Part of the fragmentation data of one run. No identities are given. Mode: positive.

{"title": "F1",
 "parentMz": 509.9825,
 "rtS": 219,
 "mz_array": [184.9455, 341.9363, 368.9749, 451.4987, 481.8211, 498.4787, 498.6584, 498.9911, 499.4995, 507.4969],
 "intensity_array": [14, 14, 20, 26, 16, 63, 19, 37, 18, 100]}

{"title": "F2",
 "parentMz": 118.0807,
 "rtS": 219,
 "mz_array": [88.4866, 99.3433, 100.9891],
 "intensity_array": [100, 23, 52]}

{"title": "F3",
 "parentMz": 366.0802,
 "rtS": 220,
 "mz_array": [243.8653, 266.9032, 272.8853, 283.8554, 296.8396, 298.1060, 312.9142, 337.9449, 359.2388, 359.8632],
 "intensity_array": [72, 90, 70, 90, 69, 75, 69, 100, 70, 73]}

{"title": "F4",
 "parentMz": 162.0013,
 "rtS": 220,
 "mz_array": [84.9564, 102.9651, 125.9855, 129.0265, 134.0173, 139.0129, 143.9968, 162.0009],
 "intensity_array": [23, 23, 11, 14, 8, 22, 100, 22]}

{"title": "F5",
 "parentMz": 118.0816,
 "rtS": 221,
 "mz_array": [100.0201, 103.0260, 115.0437, 118.0850],
 "intensity_array": [9, 20, 3, 100]}

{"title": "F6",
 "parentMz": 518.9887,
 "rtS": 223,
 "mz_array": [168.9713, 231.9319, 437.8130, 451.9915, 454.3294, 498.4951, 498.9993, 507.4958, 508.0085, 508.4915],
 "intensity_array": [22, 23, 23, 22, 24, 42, 22, 100, 34, 23]}

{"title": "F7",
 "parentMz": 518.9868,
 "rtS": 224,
 "mz_array": [313.2046, 391.9580, 442.1441, 460.4786, 498.5013, 498.9837, 499.1739, 507.4957, 507.9971, 516.5119],
 "intensity_array": [27, 32, 28, 36, 41, 34, 28, 100, 30, 25]}

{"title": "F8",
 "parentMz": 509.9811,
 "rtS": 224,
 "mz_array": [251.9208, 254.8986, 299.9006, 387.8510, 451.4789, 498.4896, 498.9955, 499.4833, 507.4982, 508.0110],
 "intensity_array": [42, 40, 28, 38, 28, 100, 49, 33, 75, 60]}

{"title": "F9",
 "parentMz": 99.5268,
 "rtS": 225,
 "mz_array": [88.0221],
 "intensity_array": [100]}

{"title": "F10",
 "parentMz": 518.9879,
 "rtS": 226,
 "mz_array": [274.8647, 374.8262, 392.8291, 395.4808, 418.8093, 498.4875, 504.2754, 507.4928, 507.9932, 513.5583],
 "intensity_array": [53, 42, 45, 58, 46, 65, 44, 63, 100, 41]}

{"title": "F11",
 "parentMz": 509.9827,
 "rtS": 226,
 "mz_array": [268.9255, 337.8225, 437.8613, 467.8616, 471.5012, 498.4946, 499.0136, 499.8165, 507.4956, 507.9899],
 "intensity_array": [23, 26, 57, 23, 22, 58, 22, 21, 100, 23]}

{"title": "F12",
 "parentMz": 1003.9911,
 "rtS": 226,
 "mz_array": [463.3185, 668.1901, 691.6938, 767.6659, 845.1016, 895.0175, 922.0352, 943.1281, 943.9858, 945.0032],
 "intensity_array": [24, 26, 26, 30, 27, 36, 26, 32, 100, 57]}

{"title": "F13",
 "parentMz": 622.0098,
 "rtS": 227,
 "mz_array": [229.9163, 247.9342, 267.9386, 269.9388, 391.9714, 429.8300, 477.7520, 477.9796, 478.9891, 529.7891],
 "intensity_array": [72, 54, 100, 57, 55, 74, 73, 57, 61, 58]}

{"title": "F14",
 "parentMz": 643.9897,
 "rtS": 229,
 "mz_array": [218.9041, 230.9276, 249.0399, 273.0517, 340.8327, 445.3493, 461.8317, 485.0417, 535.2703, 549.1464],
 "intensity_array": [65, 62, 77, 57, 70, 81, 65, 100, 72, 67]}

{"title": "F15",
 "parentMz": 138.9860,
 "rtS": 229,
 "mz_array": [84.9631, 102.9690, 120.9845, 122.9984],
 "intensity_array": [22, 100, 37, 10]}

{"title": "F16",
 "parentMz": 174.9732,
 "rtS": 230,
 "mz_array": [111.9103, 117.0966, 156.9569, 158.9658, 174.9763],
 "intensity_array": [6, 16, 38, 12, 100]}

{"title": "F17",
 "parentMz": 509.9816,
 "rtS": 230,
 "mz_array": [168.9782, 214.8831, 361.9356, 402.9911, 451.8191, 454.9264, 491.9086, 498.4789, 507.5009, 508.0179],
 "intensity_array": [26, 29, 26, 26, 26, 27, 29, 29, 100, 27]}

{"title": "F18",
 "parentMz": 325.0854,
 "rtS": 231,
 "mz_array": [142.0622, 158.0051, 169.0793, 170.0973, 179.1876, 241.9372, 244.0979, 248.8824, 272.9096, 276.9224],
 "intensity_array": [66, 40, 33, 100, 40, 53, 28, 32, 44, 39]}

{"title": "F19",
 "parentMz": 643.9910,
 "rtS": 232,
 "mz_array": [321.1699, 412.8011, 439.9066, 460.0229, 473.7717, 476.8496, 516.8157, 548.3674, 567.3496, 630.0899],
 "intensity_array": [63, 61, 100, 79, 85, 70, 87, 70, 64, 54]}

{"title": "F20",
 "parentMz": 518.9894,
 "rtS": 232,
 "mz_array": [390.8109, 397.8912, 414.4784, 442.4955, 450.0049, 470.3391, 498.5003, 498.9930, 507.4953, 508.0124],
 "intensity_array": [22, 22, 22, 27, 25, 23, 75, 24, 100, 25]}

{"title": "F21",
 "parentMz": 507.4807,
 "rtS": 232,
 "mz_array": [342.9121, 379.2429, 386.1985, 403.9489, 454.9419, 466.9367, 496.9778, 498.3282, 498.4946, 498.9973],
 "intensity_array": [32, 32, 38, 34, 41, 33, 32, 31, 100, 38]}

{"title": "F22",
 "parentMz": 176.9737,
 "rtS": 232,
 "mz_array": [97.9613, 118.9575, 148.9763, 165.9809],
 "intensity_array": [12, 30, 70, 100]}

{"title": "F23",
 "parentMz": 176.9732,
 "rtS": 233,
 "mz_array": [74.9586, 140.9592, 164.9799, 174.9848],
 "intensity_array": [18, 100, 52, 42]}

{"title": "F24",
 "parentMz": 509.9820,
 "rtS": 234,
 "mz_array": [339.9080, 398.8576, 456.8112, 463.4225, 481.8401, 489.4774, 498.4897, 507.4974, 507.8056, 508.1280],
 "intensity_array": [18, 21, 22, 26, 23, 21, 72, 100, 29, 20]}

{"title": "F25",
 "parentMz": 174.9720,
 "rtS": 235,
 "mz_array": [151.9840, 157.1226, 158.9763],
 "intensity_array": [100, 62, 80]}

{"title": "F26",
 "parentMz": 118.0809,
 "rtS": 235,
 "mz_array": [87.6903],
 "intensity_array": [100]}

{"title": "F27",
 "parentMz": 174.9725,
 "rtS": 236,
 "mz_array": [124.9944, 130.0378, 156.9585, 163.0285],
 "intensity_array": [74, 68, 100, 65]}

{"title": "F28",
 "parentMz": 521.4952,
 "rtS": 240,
 "mz_array": [319.8140, 404.4794, 498.4921, 498.5892, 498.9966, 499.1210, 499.1742, 507.5023, 508.0016, 508.4874],
 "intensity_array": [32, 33, 100, 33, 35, 40, 35, 99, 67, 38]}

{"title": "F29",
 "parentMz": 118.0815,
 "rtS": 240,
 "mz_array": [118.0847],
 "intensity_array": [100]}

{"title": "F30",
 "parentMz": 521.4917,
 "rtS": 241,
 "mz_array": [248.9996, 321.9380, 426.1629, 435.8545, 451.4984, 456.8017, 471.8166, 505.4142, 507.4980, 508.5069],
 "intensity_array": [25, 26, 25, 32, 30, 31, 28, 26, 100, 26]}

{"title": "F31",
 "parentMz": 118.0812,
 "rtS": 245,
 "mz_array": [81.2645, 111.1737],
 "intensity_array": [100, 100]}

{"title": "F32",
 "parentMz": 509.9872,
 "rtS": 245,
 "mz_array": [366.8712, 392.8099, 433.8318, 433.9402, 478.4320, 483.1829, 498.4957, 498.9664, 507.5002, 508.0011],
 "intensity_array": [25, 30, 30, 48, 28, 33, 100, 26, 82, 98]}

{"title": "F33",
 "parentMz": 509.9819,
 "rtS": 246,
 "mz_array": [171.0141, 219.9717, 245.9347, 248.9202, 290.0021, 404.4885, 490.1246, 498.5103, 505.3454, 507.4933],
 "intensity_array": [18, 20, 25, 23, 21, 34, 18, 25, 22, 100]}

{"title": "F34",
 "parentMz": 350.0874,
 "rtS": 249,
 "mz_array": [265.1172, 271.8996, 272.9149, 290.9941, 293.8835, 320.8799, 330.8839, 333.0965, 339.8854, 341.8965],
 "intensity_array": [69, 77, 74, 65, 83, 100, 81, 53, 79, 82]}

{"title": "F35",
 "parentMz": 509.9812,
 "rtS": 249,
 "mz_array": [250.9112, 351.8386, 392.7960, 397.8179, 411.8971, 440.9673, 460.4904, 498.4995, 507.4932, 507.5258],
 "intensity_array": [35, 35, 35, 29, 31, 36, 31, 100, 89, 46]}

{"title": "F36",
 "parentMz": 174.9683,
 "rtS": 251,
 "mz_array": [150.0521],
 "intensity_array": [100]}

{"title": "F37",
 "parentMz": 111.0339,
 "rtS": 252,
 "mz_array": [79.0172, 87.0008, 88.0213, 90.9476, 95.9511, 96.9198, 97.0247, 108.8942],
 "intensity_array": [53, 18, 100, 14, 11, 7, 19, 8]}

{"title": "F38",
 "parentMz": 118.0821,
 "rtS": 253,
 "mz_array": [97.5187, 118.0860],
 "intensity_array": [17, 100]}

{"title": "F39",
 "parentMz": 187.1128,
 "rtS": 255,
 "mz_array": [165.4740, 171.9103, 181.1175],
 "intensity_array": [100, 16, 73]}

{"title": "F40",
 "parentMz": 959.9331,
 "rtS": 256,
 "mz_array": [414.8975, 678.6902, 722.0344, 737.7219, 772.9532, 786.6530, 849.6133, 859.0876, 914.7877, 957.9806],
 "intensity_array": [95, 90, 100, 63, 88, 48, 72, 75, 74, 57]}

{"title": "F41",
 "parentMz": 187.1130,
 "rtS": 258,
 "mz_array": [84.9583, 134.9458, 165.0075],
 "intensity_array": [100, 62, 52]}

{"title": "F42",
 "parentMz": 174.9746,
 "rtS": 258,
 "mz_array": [103.6701, 134.9761, 158.9667, 174.9738],
 "intensity_array": [4, 18, 13, 100]}

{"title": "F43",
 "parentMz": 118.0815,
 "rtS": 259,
 "mz_array": [101.0251],
 "intensity_array": [100]}

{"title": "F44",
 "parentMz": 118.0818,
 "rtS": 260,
 "mz_array": [115.5035, 118.0844],
 "intensity_array": [11, 100]}

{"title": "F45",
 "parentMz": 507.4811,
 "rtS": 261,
 "mz_array": [83.0101, 185.9504, 296.8427, 300.8197, 355.8264, 391.8686, 436.7747, 442.4994, 444.8785, 498.4958],
 "intensity_array": [45, 52, 37, 38, 56, 44, 38, 41, 49, 100]}

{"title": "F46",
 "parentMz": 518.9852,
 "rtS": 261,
 "mz_array": [301.1447, 314.8397, 349.9557, 395.4795, 418.7893, 456.0346, 507.5004, 507.8981, 508.0060, 514.2869],
 "intensity_array": [23, 29, 25, 34, 23, 33, 100, 24, 45, 28]}

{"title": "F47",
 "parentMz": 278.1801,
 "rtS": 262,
 "mz_array": [91.0546, 178.0751, 218.1031, 233.1392, 234.1308, 237.0038, 246.2275, 250.9413, 258.9361, 267.9509],
 "intensity_array": [100, 90, 44, 77, 76, 51, 49, 79, 47, 44]}

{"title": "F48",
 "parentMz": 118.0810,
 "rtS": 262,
 "mz_array": [100.9982, 118.0843],
 "intensity_array": [24, 100]}

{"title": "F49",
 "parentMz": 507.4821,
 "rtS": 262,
 "mz_array": [205.0026, 247.9339, 266.8886, 310.9218, 323.3825, 378.8802, 395.9851, 449.7705, 452.8043, 499.9691],
 "intensity_array": [57, 69, 77, 60, 67, 100, 64, 60, 56, 68]}

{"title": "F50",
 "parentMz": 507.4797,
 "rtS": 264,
 "mz_array": [252.9116, 255.8931, 275.8585, 351.9766, 386.4705, 396.0027, 404.4884, 429.9006, 498.4880, 505.1764],
 "intensity_array": [82, 94, 97, 74, 83, 96, 89, 74, 100, 76]}

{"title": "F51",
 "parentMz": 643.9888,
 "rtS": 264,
 "mz_array": [358.9337, 387.8623, 407.3622, 430.8374, 468.4012, 477.8323, 508.4707, 515.8591, 596.1895, 598.0867],
 "intensity_array": [91, 94, 77, 100, 71, 100, 87, 74, 97, 81]}

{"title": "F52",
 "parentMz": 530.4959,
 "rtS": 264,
 "mz_array": [252.8748, 312.8080, 337.7961, 371.8015, 374.7735, 489.8043, 507.5004, 519.5024, 519.9995, 526.9809],
 "intensity_array": [48, 46, 45, 43, 39, 37, 100, 38, 37, 38]}

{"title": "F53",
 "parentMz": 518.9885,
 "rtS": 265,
 "mz_array": [238.9529, 381.9162, 465.5028, 498.4919, 499.0020, 502.0064, 507.4956, 508.5069, 509.9955, 516.4957],
 "intensity_array": [22, 23, 18, 65, 19, 22, 100, 48, 22, 30]}

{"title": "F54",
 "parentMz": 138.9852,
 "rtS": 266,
 "mz_array": [80.9445, 84.9573, 102.9694, 106.9482, 120.9790, 124.0532, 138.9888],
 "intensity_array": [8, 42, 100, 7, 83, 11, 58]}

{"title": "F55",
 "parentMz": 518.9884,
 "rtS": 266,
 "mz_array": [361.8415, 384.9408, 404.9906, 415.7920, 431.9388, 434.7985, 498.4974, 507.5088, 507.9992, 516.5003],
 "intensity_array": [38, 28, 28, 31, 31, 27, 100, 99, 33, 37]}

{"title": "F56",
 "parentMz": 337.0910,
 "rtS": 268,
 "mz_array": [149.0325, 235.8377, 264.9054, 279.8794, 288.9008, 290.8967, 308.9097, 309.9150, 320.8845, 335.2156],
 "intensity_array": [56, 57, 67, 56, 53, 72, 88, 100, 81, 65]}

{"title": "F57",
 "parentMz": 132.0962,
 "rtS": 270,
 "mz_array": [86.0959, 86.1201, 91.0222, 113.9637],
 "intensity_array": [100, 42, 58, 53]}

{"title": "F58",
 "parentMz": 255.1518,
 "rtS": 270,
 "mz_array": [177.1227, 178.1925, 195.1338, 197.9294, 218.9314, 234.9379, 248.9437],
 "intensity_array": [22, 5, 100, 32, 17, 17, 31]}

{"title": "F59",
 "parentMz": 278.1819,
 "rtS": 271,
 "mz_array": [157.9291, 184.0079, 211.9485, 212.8837, 242.9005, 244.1731, 248.9379, 260.9038, 267.9341, 269.9202],
 "intensity_array": [72, 71, 58, 72, 61, 63, 55, 100, 70, 57]}

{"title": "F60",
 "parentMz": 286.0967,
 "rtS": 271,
 "mz_array": [212.1066, 212.9191, 230.9294, 246.9000, 248.9390, 268.0959, 269.1021, 270.1013],
 "intensity_array": [13, 5, 6, 11, 7, 100, 5, 5]}

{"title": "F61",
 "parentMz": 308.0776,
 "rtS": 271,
 "mz_array": [172.0709, 248.0514, 296.8499, 299.9067],
 "intensity_array": [49, 46, 58, 100]}

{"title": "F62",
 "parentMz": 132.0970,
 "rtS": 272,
 "mz_array": [86.0082, 86.0951, 113.9620],
 "intensity_array": [7, 59, 100]}

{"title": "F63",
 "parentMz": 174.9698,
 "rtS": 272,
 "mz_array": [138.9458, 156.9642, 157.0291, 158.9648, 174.9730],
 "intensity_array": [21, 34, 26, 44, 100]}

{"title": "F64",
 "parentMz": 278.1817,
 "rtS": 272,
 "mz_array": [105.0722, 117.0645, 155.0810, 179.0822, 191.0818, 219.0608, 233.1382, 238.9462, 269.9154, 273.9276],
 "intensity_array": [56, 11, 35, 40, 59, 44, 91, 17, 100, 54]}

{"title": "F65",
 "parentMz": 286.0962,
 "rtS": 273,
 "mz_array": [185.1241, 212.1138, 223.0421, 227.1307, 230.9247, 241.0300, 248.8990, 248.9349, 268.0980, 269.0991],
 "intensity_array": [21, 22, 20, 23, 16, 14, 14, 16, 100, 28]}

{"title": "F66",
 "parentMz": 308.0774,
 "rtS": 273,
 "mz_array": [123.0079, 203.1992, 224.8946, 230.9315, 254.9277, 258.2849, 273.8780, 300.9044, 305.8809, 306.2412],
 "intensity_array": [74, 15, 68, 88, 92, 14, 64, 63, 100, 65]}

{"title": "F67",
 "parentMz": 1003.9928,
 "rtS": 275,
 "mz_array": [84.9056, 206.1032, 313.8803, 664.7084, 831.6217, 881.2723, 891.6095, 943.9955, 945.9819, 949.5994],
 "intensity_array": [18, 11, 11, 11, 15, 16, 15, 100, 12, 13]}

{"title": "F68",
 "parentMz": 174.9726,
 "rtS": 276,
 "mz_array": [156.9628],
 "intensity_array": [100]}

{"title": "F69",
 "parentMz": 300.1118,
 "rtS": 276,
 "mz_array": [268.0966, 269.1024, 286.1053],
 "intensity_array": [100, 18, 26]}

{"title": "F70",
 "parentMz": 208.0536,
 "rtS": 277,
 "mz_array": [162.0053, 170.9561, 180.0143, 184.1081, 190.0544, 197.0535, 199.0589, 205.8539],
 "intensity_array": [34, 29, 20, 44, 24, 31, 100, 6]}

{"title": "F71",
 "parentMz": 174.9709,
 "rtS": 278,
 "mz_array": [115.0345, 138.9646, 156.0324, 156.9738, 162.8990],
 "intensity_array": [61, 100, 69, 71, 15]}

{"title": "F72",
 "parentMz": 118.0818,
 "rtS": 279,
 "mz_array": [87.1525, 110.0338, 111.7860, 118.0849],
 "intensity_array": [4, 23, 4, 100]}

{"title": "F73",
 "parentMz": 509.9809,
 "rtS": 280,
 "mz_array": [95.0125, 150.9691, 241.9055, 247.9939, 312.8449, 453.9464, 460.5295, 498.4985, 507.5103, 508.0068],
 "intensity_array": [29, 32, 40, 28, 41, 29, 33, 62, 100, 64]}

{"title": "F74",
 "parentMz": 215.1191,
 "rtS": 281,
 "mz_array": [105.0538, 193.9464],
 "intensity_array": [100, 29]}

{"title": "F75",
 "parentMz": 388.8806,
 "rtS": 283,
 "mz_array": [298.8329, 302.8689, 306.8301, 316.8484, 350.8823, 350.9184, 360.8613, 368.8885, 377.8887, 386.8748],
 "intensity_array": [48, 49, 50, 100, 55, 59, 61, 59, 69, 65]}

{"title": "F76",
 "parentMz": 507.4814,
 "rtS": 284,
 "mz_array": [329.8061, 390.3545, 395.2088, 437.8346, 441.9856, 451.9598, 488.7886, 488.8374, 490.8066, 498.4875],
 "intensity_array": [38, 33, 33, 36, 35, 36, 38, 37, 38, 100]}

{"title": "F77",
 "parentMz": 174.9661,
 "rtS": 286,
 "mz_array": [133.9285, 152.9700, 163.9847, 169.0086],
 "intensity_array": [76, 17, 100, 71]}

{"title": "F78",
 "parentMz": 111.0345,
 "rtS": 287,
 "mz_array": [79.0169, 89.9954, 91.0263, 96.0067, 99.0126, 100.0308],
 "intensity_array": [87, 32, 61, 39, 100, 87]}

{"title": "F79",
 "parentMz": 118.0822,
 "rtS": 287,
 "mz_array": [100.9968, 101.0574],
 "intensity_array": [70, 100]}

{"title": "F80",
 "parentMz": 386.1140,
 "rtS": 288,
 "mz_array": [175.0760, 213.0951, 229.1094, 230.1151, 231.1228, 254.8896, 290.8946, 332.8581, 350.8647, 375.9106],
 "intensity_array": [8, 8, 100, 10, 24, 9, 13, 8, 9, 8]}

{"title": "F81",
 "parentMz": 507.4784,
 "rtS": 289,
 "mz_array": [96.0173, 155.9821, 221.8985, 297.9328, 301.9325, 383.0959, 392.8732, 412.8396, 454.9355, 464.4460],
 "intensity_array": [89, 74, 100, 73, 83, 81, 74, 93, 80, 74]}

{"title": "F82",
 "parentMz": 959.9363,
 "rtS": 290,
 "mz_array": [626.7900, 662.6707, 715.6606, 774.6221, 779.7032, 806.6926, 826.6447, 860.1359, 861.6330, 923.0213],
 "intensity_array": [67, 63, 71, 67, 58, 55, 100, 61, 82, 59]}

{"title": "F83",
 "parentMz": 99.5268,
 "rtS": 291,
 "mz_array": [88.0203, 88.3629, 88.5255, 97.0265, 99.5303],
 "intensity_array": [100, 14, 5, 35, 26]}

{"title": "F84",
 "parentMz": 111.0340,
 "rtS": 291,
 "mz_array": [96.0083, 97.0300, 107.0136],
 "intensity_array": [99, 92, 100]}

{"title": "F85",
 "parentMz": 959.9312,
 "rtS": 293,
 "mz_array": [204.0908, 453.9609, 554.7928, 640.7512, 689.3675, 693.6537, 693.9726, 789.2637, 826.4974, 958.0038],
 "intensity_array": [59, 73, 50, 53, 57, 63, 57, 50, 49, 100]}

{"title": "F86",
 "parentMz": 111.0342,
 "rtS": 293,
 "mz_array": [87.0000, 88.0220, 92.9350, 94.0375, 109.0328],
 "intensity_array": [25, 100, 20, 19, 26]}

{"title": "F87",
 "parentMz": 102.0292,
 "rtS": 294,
 "mz_array": [79.0115, 84.9574, 88.0223, 90.0174],
 "intensity_array": [9, 19, 100, 15]}

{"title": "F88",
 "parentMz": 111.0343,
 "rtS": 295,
 "mz_array": [74.9347, 79.0178, 88.0189, 90.0717, 96.0069, 99.0102, 100.0888, 107.9980],
 "intensity_array": [29, 46, 87, 6, 48, 100, 10, 36]}

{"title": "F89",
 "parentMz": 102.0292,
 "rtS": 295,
 "mz_array": [79.0155, 84.9599, 87.1108, 88.0217, 89.0195, 97.0284],
 "intensity_array": [33, 58, 18, 100, 69, 83]}

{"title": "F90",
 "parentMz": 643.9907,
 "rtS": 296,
 "mz_array": [262.0305, 325.8441, 405.2932, 409.9689, 462.8657, 484.8516, 532.7648, 542.1171, 575.7018, 590.7299],
 "intensity_array": [94, 62, 84, 83, 77, 100, 89, 77, 63, 79]}

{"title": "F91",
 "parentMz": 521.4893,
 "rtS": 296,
 "mz_array": [210.9115, 279.8500, 435.8493, 483.8484, 488.3199, 498.4870, 498.9458, 498.9953, 507.4943, 510.5098],
 "intensity_array": [41, 41, 42, 43, 39, 58, 36, 35, 100, 35]}

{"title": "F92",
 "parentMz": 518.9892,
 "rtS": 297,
 "mz_array": [377.9785, 405.8559, 433.9366, 435.5170, 494.3189, 494.7946, 498.5114, 499.4993, 507.4986, 516.8826],
 "intensity_array": [28, 25, 25, 26, 32, 30, 63, 25, 100, 24]}

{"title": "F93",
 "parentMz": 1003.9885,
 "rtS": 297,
 "mz_array": [107.0515, 132.0806, 339.9366, 358.2028, 750.6821, 812.6270, 837.3913, 943.9891, 945.0095, 968.6869],
 "intensity_array": [21, 28, 27, 24, 28, 22, 23, 100, 31, 20]}

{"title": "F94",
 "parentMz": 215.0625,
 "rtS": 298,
 "mz_array": [157.0827, 180.0768, 184.1101, 190.0464, 192.9586, 198.9567, 206.0637, 207.1002, 212.1087, 213.1201],
 "intensity_array": [19, 11, 35, 14, 15, 21, 27, 15, 100, 15]}

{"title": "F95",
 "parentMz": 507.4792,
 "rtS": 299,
 "mz_array": [175.9825, 317.0790, 322.8880, 336.1149, 346.7914, 388.7592, 391.8455, 428.3341, 480.9840, 498.4885],
 "intensity_array": [25, 31, 33, 77, 32, 30, 40, 28, 31, 100]}

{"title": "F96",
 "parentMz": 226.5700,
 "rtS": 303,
 "mz_array": [135.0096, 143.8598, 173.1281, 205.9950, 206.0644, 206.9786, 213.1166, 215.0659, 224.9498],
 "intensity_array": [53, 21, 30, 11, 64, 42, 38, 100, 61]}

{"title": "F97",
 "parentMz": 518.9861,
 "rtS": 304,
 "mz_array": [331.3730, 395.4861, 398.8302, 435.8604, 451.5156, 462.9328, 498.4970, 507.5007, 508.0139, 508.5117],
 "intensity_array": [19, 17, 17, 16, 15, 19, 65, 100, 28, 17]}

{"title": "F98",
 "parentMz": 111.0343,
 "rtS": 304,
 "mz_array": [87.0027, 88.0607, 99.0155, 108.9574],
 "intensity_array": [95, 72, 100, 51]}

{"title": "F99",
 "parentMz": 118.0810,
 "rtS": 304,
 "mz_array": [100.9996, 101.0237],
 "intensity_array": [100, 90]}

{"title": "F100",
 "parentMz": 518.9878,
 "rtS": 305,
 "mz_array": [95.0086, 342.8913, 342.9393, 363.1193, 370.4573, 428.8344, 498.4964, 498.9939, 507.4996, 516.4997],
 "intensity_array": [30, 36, 28, 43, 27, 23, 56, 21, 100, 38]}

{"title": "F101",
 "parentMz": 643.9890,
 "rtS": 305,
 "mz_array": [300.9202, 374.8862, 424.2727, 435.8322, 467.8624, 482.7038, 482.7822, 537.7806, 578.4169, 641.0573],
 "intensity_array": [72, 55, 82, 71, 57, 100, 63, 81, 76, 61]}

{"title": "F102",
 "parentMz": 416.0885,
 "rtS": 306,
 "mz_array": [228.9212, 263.8792, 294.0984, 306.0830, 317.0867, 334.0833, 348.8611, 386.8799, 388.3492, 398.0869],
 "intensity_array": [28, 27, 25, 24, 24, 28, 21, 29, 28, 100]}

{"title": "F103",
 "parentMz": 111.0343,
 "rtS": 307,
 "mz_array": [79.0156, 88.0236, 109.0375],
 "intensity_array": [100, 80, 81]}

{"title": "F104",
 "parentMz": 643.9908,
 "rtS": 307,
 "mz_array": [107.0682, 250.8296, 373.8055, 397.7765, 405.0164, 444.7537, 528.2961, 563.9646, 572.0864, 591.7267],
 "intensity_array": [58, 57, 57, 66, 59, 100, 64, 88, 86, 68]}

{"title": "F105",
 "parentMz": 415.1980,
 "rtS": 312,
 "mz_array": [113.0318, 119.0843, 120.0879, 135.0822, 193.0591, 243.8673, 317.8464, 329.8840, 346.8814, 366.9129],
 "intensity_array": [11, 100, 52, 17, 11, 14, 8, 10, 10, 8]}

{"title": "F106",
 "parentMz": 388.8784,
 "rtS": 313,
 "mz_array": [262.9115, 297.8458, 310.9189, 328.9279, 332.8591, 334.8593, 357.8531, 359.9150, 370.8801, 371.8841],
 "intensity_array": [39, 46, 60, 51, 46, 42, 100, 44, 54, 46]}

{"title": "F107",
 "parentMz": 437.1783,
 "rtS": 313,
 "mz_array": [101.0568, 253.9237, 262.9610, 271.9321, 305.3312, 347.3731, 349.9007, 400.8441, 429.3342, 429.4435],
 "intensity_array": [48, 100, 90, 91, 73, 64, 60, 46, 69, 65]}

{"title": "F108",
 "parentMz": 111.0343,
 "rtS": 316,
 "mz_array": [79.0213, 86.9995, 88.0200, 94.8610, 97.0283, 106.8594, 108.0189, 111.0359],
 "intensity_array": [31, 19, 100, 5, 89, 5, 33, 21]}

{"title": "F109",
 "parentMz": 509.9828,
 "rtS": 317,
 "mz_array": [236.8700, 319.9363, 323.9784, 363.3374, 447.5062, 451.4936, 454.9351, 498.4880, 498.9845, 507.5007],
 "intensity_array": [15, 12, 14, 21, 16, 12, 13, 46, 14, 100]}

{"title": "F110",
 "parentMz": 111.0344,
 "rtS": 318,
 "mz_array": [79.0173, 87.0052, 88.0235, 91.0254, 97.0284, 100.0333],
 "intensity_array": [45, 57, 39, 14, 100, 48]}

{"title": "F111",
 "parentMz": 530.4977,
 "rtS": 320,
 "mz_array": [303.9329, 348.9853, 372.8091, 395.8383, 411.8729, 425.5121, 507.4987, 507.9953, 515.0012, 519.0047],
 "intensity_array": [43, 37, 37, 37, 41, 42, 100, 35, 34, 37]}

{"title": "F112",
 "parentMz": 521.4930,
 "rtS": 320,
 "mz_array": [221.9199, 228.9220, 320.9224, 386.4739, 411.8271, 498.5016, 507.4955, 507.9837, 508.0212, 508.4895],
 "intensity_array": [34, 31, 34, 37, 32, 46, 100, 35, 34, 31]}

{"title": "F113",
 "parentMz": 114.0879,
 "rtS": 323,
 "mz_array": [90.8998],
 "intensity_array": [100]}

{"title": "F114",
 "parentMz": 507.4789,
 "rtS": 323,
 "mz_array": [95.0008, 245.9348, 381.8403, 382.8445, 395.8761, 423.4432, 460.4968, 482.8637, 498.5121, 498.9986],
 "intensity_array": [86, 100, 86, 73, 88, 73, 60, 86, 79, 62]}

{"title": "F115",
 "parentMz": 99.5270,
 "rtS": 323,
 "mz_array": [79.5155, 84.1988, 88.0223, 90.5238, 97.0305, 99.5310],
 "intensity_array": [36, 7, 100, 83, 56, 97]}

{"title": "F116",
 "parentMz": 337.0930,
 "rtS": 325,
 "mz_array": [117.0910, 224.8602, 235.1334, 292.8362, 293.8956, 302.8651, 303.9144, 314.3834, 329.8929, 335.1822],
 "intensity_array": [100, 84, 65, 57, 60, 79, 69, 95, 64, 55]}

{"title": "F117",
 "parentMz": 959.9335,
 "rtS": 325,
 "mz_array": [337.1074, 615.7415, 638.7254, 677.2122, 690.2276, 718.6983, 854.4908, 882.6338, 915.1168, 957.9744],
 "intensity_array": [65, 74, 56, 48, 49, 48, 100, 77, 74, 51]}

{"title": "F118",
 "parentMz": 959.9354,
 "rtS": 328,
 "mz_array": [331.1844, 395.8221, 508.7532, 645.1360, 651.2096, 821.0628, 823.6100, 923.0343, 945.1720, 958.0367],
 "intensity_array": [78, 53, 74, 100, 52, 53, 53, 57, 60, 60]}

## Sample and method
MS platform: maXis
Study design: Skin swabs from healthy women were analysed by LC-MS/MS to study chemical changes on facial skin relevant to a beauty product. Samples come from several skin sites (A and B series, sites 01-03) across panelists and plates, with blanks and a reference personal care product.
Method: C18 reverse phase, ESI positive, maXis
Run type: pooled QC
Project: Shiseido skin samples
MassIVE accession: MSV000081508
